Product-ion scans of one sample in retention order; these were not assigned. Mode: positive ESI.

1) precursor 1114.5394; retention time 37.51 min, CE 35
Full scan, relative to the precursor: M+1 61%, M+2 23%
952.329,100.0|805.391,59.1|953.358,36.2|806.452,21.4|787.349,14.8|967.386,14.1|934.383,9.6|916.429,8.1|823.315,5.9|788.254,5.9|769.417,5.8|968.424,5.7|935.481,5.2|1096.422,5.0

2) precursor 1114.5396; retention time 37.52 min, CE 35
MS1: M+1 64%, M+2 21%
952.358,100.0|805.413,53.8|953.455,36.5|806.435,19.1|967.315,13.5|787.414,13.0|916.368,8.5|934.437,7.4|788.485,6.3|968.415,5.4|769.452,5.1|877.454,5.0|823.375,4.9|935.519,4.1

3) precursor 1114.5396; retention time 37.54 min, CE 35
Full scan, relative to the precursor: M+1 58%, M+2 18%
952.309,100.0|805.334,56.6|953.334,42.6|806.422,18.6|787.374,16.2|967.299,11.5|934.395,10.7|916.287,9.0|769.360,6.5|788.465,5.7|823.301,5.6|968.326,5.2|877.438,5.0|935.527,4.5

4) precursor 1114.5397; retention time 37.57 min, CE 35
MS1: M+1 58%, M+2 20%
952.282,100.0|805.398,50.4|953.338,43.8|806.396,20.2|787.344,15.2|967.357,13.0|934.349,10.5|916.256,8.5|788.418,7.0|823.241,6.1|769.326,6.0|1096.321,6.0|935.347,5.6|877.374,4.8

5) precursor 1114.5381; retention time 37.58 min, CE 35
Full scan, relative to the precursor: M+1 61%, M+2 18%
952.332,100.0|805.336,47.9|953.317,41.2|806.371,19.9|787.338,14.7|967.265,12.3|769.414,9.7|934.358,9.4|788.344,7.3|916.325,6.5|877.370,6.1|823.293,5.2|968.387,4.7|935.326,4.3

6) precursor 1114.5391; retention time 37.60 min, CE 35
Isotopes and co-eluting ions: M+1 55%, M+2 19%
952.292,100.0|953.452,38.0|805.309,37.3|806.409,18.2|787.370,16.1|934.303,10.4|967.304,10.0|916.293,8.4|788.450,8.3|769.392,7.7|823.285,5.9|935.352,5.2|917.515,4.4|877.428,4.3

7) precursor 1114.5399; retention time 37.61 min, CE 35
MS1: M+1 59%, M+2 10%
952.298,100.0|805.385,45.4|953.426,39.1|806.336,20.6|787.367,18.1|967.324,11.0|916.305,10.9|934.344,10.7|769.360,9.5|823.291,8.7|788.387,7.7|935.467,5.5|810.668,5.5|877.351,5.3

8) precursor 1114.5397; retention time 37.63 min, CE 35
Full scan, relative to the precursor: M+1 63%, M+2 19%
952.369,100.0|805.357,40.9|953.409,36.6|787.375,21.1|806.442,15.1|934.302,12.9|967.269,10.6|769.437,9.8|788.544,7.4|916.314,7.0|823.204,6.3|1096.374,5.7|810.625,5.7|935.335,5.0

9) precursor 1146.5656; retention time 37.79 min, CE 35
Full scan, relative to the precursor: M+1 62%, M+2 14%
984.316,100.0|837.366,53.8|985.323,36.7|966.284,25.8|838.382,24.4|952.301,19.9|999.225,17.6|1114.338,17.5|1101.445,17.3|1128.355,13.6|967.464,13.2|805.392,13.0|1115.437,10.6|855.296,9.3

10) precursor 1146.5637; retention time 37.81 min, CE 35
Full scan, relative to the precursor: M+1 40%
984.288,100.0|837.400,53.6|985.366,33.0|966.340,23.4|838.438,21.3|1114.332,18.8|819.309,17.4|952.393,16.9|999.396,15.1|1128.313,14.7|1101.460,14.4|967.285,12.6|1115.399,10.9|855.281,10.5

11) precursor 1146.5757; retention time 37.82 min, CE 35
984.253,100.0|837.339,49.3|985.305,35.5|966.331,24.0|838.366,20.3|952.382,17.9|819.328,17.1|1101.507,16.8|1128.174,15.3|999.312,13.9|967.477,12.7|1114.424,12.5|805.325,9.1|1129.256,8.1

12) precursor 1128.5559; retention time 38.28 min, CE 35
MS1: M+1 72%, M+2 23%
966.348,100.0|1067.647,81.4|819.348,53.6|1068.652,43.0|967.423,38.6|820.388,27.7|1107.599,17.4|787.335,13.3|981.389,12.7|1066.749,12.5|1069.692,10.8|1108.635,10.4|837.254,9.5|769.302,8.7

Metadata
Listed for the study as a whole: Arabidopsis thaliana, blank sample
Acquired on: LTQ-FT (Thermo Fisher Scientific)
Sample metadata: ecotype: Col-0; genotype: wild-type; organism: Arabidopsis thaliana; tissue: leaf
Data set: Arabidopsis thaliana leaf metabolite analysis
